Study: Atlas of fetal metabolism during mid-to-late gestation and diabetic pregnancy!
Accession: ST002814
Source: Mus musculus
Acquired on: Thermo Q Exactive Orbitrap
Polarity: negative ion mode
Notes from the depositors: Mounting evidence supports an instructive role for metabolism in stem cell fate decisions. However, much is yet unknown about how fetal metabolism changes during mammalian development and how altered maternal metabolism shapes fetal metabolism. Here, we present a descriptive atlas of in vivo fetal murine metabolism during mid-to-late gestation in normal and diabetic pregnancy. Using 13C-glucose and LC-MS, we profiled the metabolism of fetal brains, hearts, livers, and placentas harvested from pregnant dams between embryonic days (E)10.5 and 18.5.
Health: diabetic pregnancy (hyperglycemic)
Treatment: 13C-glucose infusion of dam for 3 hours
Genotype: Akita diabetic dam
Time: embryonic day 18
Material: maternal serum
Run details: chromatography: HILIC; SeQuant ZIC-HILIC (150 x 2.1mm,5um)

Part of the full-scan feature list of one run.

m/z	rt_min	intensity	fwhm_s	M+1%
667.2056	8.65	4.4e4	23	-
192.9713	8.65	3.4e4	16	-
189.0500	8.65	3.2e4	13	-
184.0711	8.65	2.7e4	20	-
442.9599	8.65	2.4e4	26	-
149.0534	8.65	2.1e4	26	-
291.1193	8.65	2.0e4	20	-
182.9906	8.71	1.2e5	83	-
375.1293	8.71	9.3e4	23	-
467.9555	8.71	7.0e4	26	-
198.9527	8.71	6.1e4	36	-
167.0560	8.71	5.4e4	90	-
116.9578	8.71	5.2e4	61	-
144.9738	8.71	4.3e4	93	-
251.0742	8.71	4.1e4	20	-
298.9122	8.71	3.3e4	13	-
665.0693	8.71	3.0e4	13	-
406.9003	8.71	2.8e4	13	-
683.1835	8.71	2.7e4	17	-
328.9236	8.71	2.5e4	13	-
689.1879	8.71	2.5e4	13	-
140.0700	8.71	2.4e4	42	-
540.1155	8.71	2.2e4	13	-
223.0444	8.71	1.7e4	13	-
220.9349	8.71	1.7e4	13	-
261.0716	8.76	4.9e5	14	9
100.9840	8.76	3.0e5	55	-
398.1284	8.76	2.9e5	20	16
307.1497	8.76	1.6e5	20	-
172.9563	8.76	1.6e5	23	-
239.0329	8.76	1.2e5	17	-
313.1699	8.76	1.0e5	20	-
122.9658	8.76	8.7e4	20	-
308.1533	8.76	6.3e4	20	-
184.9664	8.76	6.3e4	23	-
259.0117	8.76	6.0e4	27	-
352.0130	8.76	5.1e4	29	-
258.9197	8.76	4.8e4	23	-
375.0251	8.76	4.5e4	20	-
206.0452	8.76	4.2e4	23	-
399.0218	8.76	4.0e4	23	-
250.0354	8.76	3.8e4	20	-
188.9378	8.76	3.8e4	13	-
310.1598	8.76	3.7e4	17	-
182.9285	8.76	3.7e4	36	-
276.9303	8.76	3.7e4	23	-
166.9557	8.76	3.3e4	17	-
238.1264	8.76	3.0e4	90	-
391.0019	8.76	2.6e4	13	-
337.0308	8.76	2.6e4	17	-
310.9986	8.76	2.3e4	30	-
154.9456	8.76	2.2e4	17	-
315.0996	8.76	2.2e4	14	-
355.0054	8.76	2.1e4	23	-
649.0916	8.76	1.9e4	13	-
250.9464	8.76	1.6e4	14	-
229.0104	8.82	1.2e5	23	-
116.0336	8.82	6.2e4	51	-
260.0876	8.82	6.0e4	13	-
430.9856	8.82	4.0e4	17	-
184.0597	8.82	2.2e4	23	-
369.0036	8.82	2.0e4	13	-
312.9030	8.82	1.6e4	13	-
102.0261	8.88	2.7e5	17	-
148.0225	8.88	2.4e5	14	12
274.1397	8.88	1.4e5	17	-
103.0295	8.88	1.4e5	17	-
237.9873	8.88	1.1e5	10	-
433.0087	8.88	1.1e5	10	-
196.0438	8.88	1.1e5	20	-
451.1239	8.88	9.9e4	14	-
305.0978	8.88	8.2e4	52	-
199.0540	8.88	8.1e4	20	-
607.1287	8.88	5.3e4	10	-
403.0726	8.88	5.2e4	20	-
197.0473	8.88	3.8e4	17	-
198.0506	8.88	2.8e4	14	-
228.2036	8.88	2.2e4	77	-
291.0110	8.93	1.5e5	13	-
182.9541	8.93	9.9e4	71	-
182.9554	8.93	9.2e4	80	-
314.8786	8.93	8.0e4	16	-
525.9393	8.93	7.4e4	48	-
91.0204	8.93	6.3e4	96	-
210.0062	8.93	5.8e4	14	-
623.9158	8.93	5.3e4	45	-
130.9970	8.93	5.1e4	45	-
152.0336	8.93	4.7e4	93	-
293.0176	8.93	2.9e4	13	-
136.0316	8.93	2.3e4	33	-
334.8780	8.99	5.2e5	29	-
307.0058	8.99	2.3e5	16	-
288.9954	8.99	2.1e5	16	-
194.9767	8.99	1.9e5	13	-
221.0586	8.99	1.8e5	16	10
96.9924	8.99	1.7e5	13	-
182.9375	8.99	1.1e5	27	-
352.8885	8.99	1.1e5	35	-
236.9012	8.99	9.9e4	38	-
333.0577	8.99	7.9e4	20	-
